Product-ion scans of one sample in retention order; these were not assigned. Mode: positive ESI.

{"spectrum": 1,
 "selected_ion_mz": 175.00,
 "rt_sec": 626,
 "msms": [[51.0233, 157], [53.0389, 185], [55.0546, 497], [63.9288, 163], [65.0388, 308], [67.0544, 224], [69.0700, 115], [77.0409, 157], [79.0591, 324], [81.0773, 466], [83.0931, 606], [91.0594, 400], [93.0742, 258], [95.0535, 223], [95.0899, 177], [98.0998, 999], [105.0460, 127], [105.0712, 229], [107.0868, 340], [109.0649, 212], [109.1012, 165], [114.0914, 611], [116.1070, 351], [119.0856, 117], [121.1013, 261], [123.0805, 191], [135.0805, 206], [149.0963, 165]]}

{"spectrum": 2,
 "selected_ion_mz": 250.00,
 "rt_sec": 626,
 "msms": [[53.0389, 275], [55.0546, 222], [59.0606, 999], [65.0387, 360], [67.0544, 202], [77.0409, 214], [79.0590, 316], [81.0773, 228], [83.0567, 134], [91.0594, 553], [93.0742, 206], [95.0535, 362], [95.0899, 188], [97.0681, 145], [99.0475, 194], [105.0460, 177], [105.0711, 184], [107.0868, 218], [109.0648, 239], [109.1012, 139], [111.0441, 163], [115.0543, 296], [119.0856, 161], [121.1012, 160], [123.0805, 195], [128.0621, 167], [135.0805, 142], [149.0962, 151]]}

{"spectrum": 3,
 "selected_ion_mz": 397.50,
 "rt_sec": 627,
 "msms": [[55.0546, 21], [59.0606, 999], [60.0640, 25], [67.0544, 25], [79.0591, 39], [81.0773, 22], [89.0658, 165], [91.0595, 55], [95.0535, 25], [105.0712, 26], [115.0543, 20], [133.0860, 207], [177.1122, 108], [221.1385, 23]]}

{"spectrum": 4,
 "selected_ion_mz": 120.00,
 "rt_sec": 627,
 "msms": [[50.0155, 226], [51.0233, 217], [53.0026, 176], [53.0389, 341], [55.0546, 999], [58.0654, 534], [59.0732, 407], [60.0446, 623], [62.9292, 209], [63.9288, 204], [65.0387, 458], [67.0544, 793], [69.0700, 831], [79.0590, 748], [81.0773, 517], [83.0931, 210], [91.0594, 882], [92.0547, 289], [93.0742, 231], [94.0694, 817], [95.0535, 350], [95.0899, 253], [96.0487, 235], [98.9876, 335], [100.0791, 271], [105.0460, 225], [105.0712, 310], [118.0863, 329]]}

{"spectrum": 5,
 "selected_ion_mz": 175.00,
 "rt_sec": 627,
 "msms": [[51.0233, 206], [53.0389, 232], [55.0546, 616], [63.9288, 212], [65.0387, 363], [67.0544, 269], [77.0409, 181], [79.0590, 423], [81.0773, 540], [83.0931, 677], [91.0594, 500], [93.0742, 293], [95.0535, 302], [95.0899, 230], [97.0681, 142], [98.0998, 915], [105.0460, 165], [105.0711, 285], [107.0868, 432], [109.0649, 254], [109.1012, 182], [114.0914, 999], [116.1070, 327], [119.0856, 166], [121.1012, 318], [123.0804, 202], [135.0805, 217], [149.0962, 199]]}

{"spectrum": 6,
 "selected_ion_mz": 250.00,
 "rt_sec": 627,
 "msms": [[53.0389, 290], [55.0546, 219], [59.0606, 999], [65.0388, 414], [67.0544, 226], [71.0492, 144], [77.0409, 204], [79.0591, 358], [81.0773, 254], [83.0567, 156], [91.0595, 638], [93.0742, 222], [95.0535, 396], [95.0899, 233], [97.0682, 146], [99.0475, 210], [105.0460, 207], [105.0712, 193], [107.0868, 228], [109.0649, 272], [111.0441, 174], [115.0543, 332], [119.0856, 154], [121.1013, 179], [123.0805, 216], [128.0621, 197], [135.0805, 153], [149.0962, 157]]}

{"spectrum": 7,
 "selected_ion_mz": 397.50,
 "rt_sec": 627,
 "msms": [[55.0546, 21], [59.0606, 999], [60.0640, 23], [67.0544, 24], [79.0591, 35], [81.0773, 22], [89.0658, 112], [91.0594, 52], [95.0535, 23], [105.0711, 24], [133.0860, 137], [177.1122, 67]]}

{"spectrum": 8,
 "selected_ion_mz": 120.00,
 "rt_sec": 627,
 "msms": [[50.0155, 226], [51.0233, 233], [53.0026, 183], [53.0389, 362], [55.0546, 999], [58.0654, 538], [59.0732, 364], [60.0447, 632], [62.9293, 170], [63.9288, 197], [65.0388, 467], [67.0544, 801], [69.0700, 775], [79.0591, 783], [81.0773, 492], [83.0931, 205], [91.0595, 775], [92.0548, 259], [93.0742, 229], [94.0695, 868], [95.0535, 338], [95.0899, 215], [96.0488, 256], [98.9876, 301], [100.0792, 321], [105.0460, 220], [105.0712, 307], [118.0863, 282]]}

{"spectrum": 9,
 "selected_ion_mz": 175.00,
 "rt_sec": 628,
 "msms": [[51.0233, 141], [53.0389, 174], [55.0546, 448], [63.9288, 140], [65.0387, 277], [67.0544, 196], [69.0700, 109], [77.0409, 121], [79.0590, 323], [81.0773, 343], [83.0931, 525], [91.0594, 381], [93.0742, 221], [95.0535, 205], [95.0899, 161], [96.0851, 122], [98.0998, 551], [105.0460, 104], [105.0711, 214], [107.0868, 290], [109.0649, 171], [109.1012, 137], [114.0914, 999], [116.1070, 185], [121.1012, 217], [123.0805, 161], [135.0804, 153], [149.0962, 118]]}

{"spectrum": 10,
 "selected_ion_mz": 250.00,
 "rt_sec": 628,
 "msms": [[53.0389, 235], [55.0546, 190], [59.0606, 999], [65.0387, 338], [67.0544, 184], [77.0409, 190], [79.0590, 306], [81.0773, 230], [83.0567, 139], [91.0594, 562], [93.0741, 209], [95.0535, 362], [95.0898, 171], [97.0681, 146], [99.0475, 188], [105.0460, 169], [105.0711, 193], [107.0868, 223], [109.0649, 256], [111.0441, 146], [115.0543, 297], [119.0856, 151], [121.1012, 169], [123.0805, 192], [128.0621, 176], [135.0804, 161], [149.0961, 137], [171.0140, 162]]}

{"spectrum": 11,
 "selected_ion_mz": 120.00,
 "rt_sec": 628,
 "msms": [[50.0155, 266], [51.0233, 265], [53.0025, 191], [53.0389, 354], [55.0182, 215], [55.0546, 999], [58.0654, 560], [59.0732, 421], [60.0446, 673], [63.9288, 198], [65.0387, 538], [67.0544, 819], [69.0700, 719], [79.0590, 750], [81.0773, 546], [83.0931, 202], [91.0594, 859], [92.0547, 252], [93.0741, 223], [94.0694, 962], [95.0535, 371], [95.0898, 225], [96.0488, 256], [98.9876, 346], [100.0791, 277], [105.0460, 243], [105.0711, 311], [118.0863, 353]]}

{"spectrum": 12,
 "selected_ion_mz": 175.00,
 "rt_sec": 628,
 "msms": [[51.0233, 114], [53.0389, 134], [55.0545, 354], [63.9288, 121], [65.0387, 230], [67.0544, 175], [77.0409, 106], [79.0590, 277], [81.0773, 270], [83.0930, 447], [91.0594, 301], [93.0741, 205], [95.0535, 198], [95.0898, 129], [96.0851, 115], [98.0998, 345], [105.0711, 169], [107.0868, 239], [109.0648, 127], [109.1012, 107], [114.0914, 999], [116.1070, 129], [119.0856, 95], [121.1012, 180], [123.0804, 147], [135.0804, 109], [138.9927, 96], [149.0962, 95]]}

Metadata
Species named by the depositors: Air samples (PM2.5)
Acquired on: Q Exactive HF-X
Material: PM2.5 air particulate
Extract: water (water-soluble organic compounds)
Study: MCOH LC-Orbitrap HRMS ESI+ WSOC Dataset
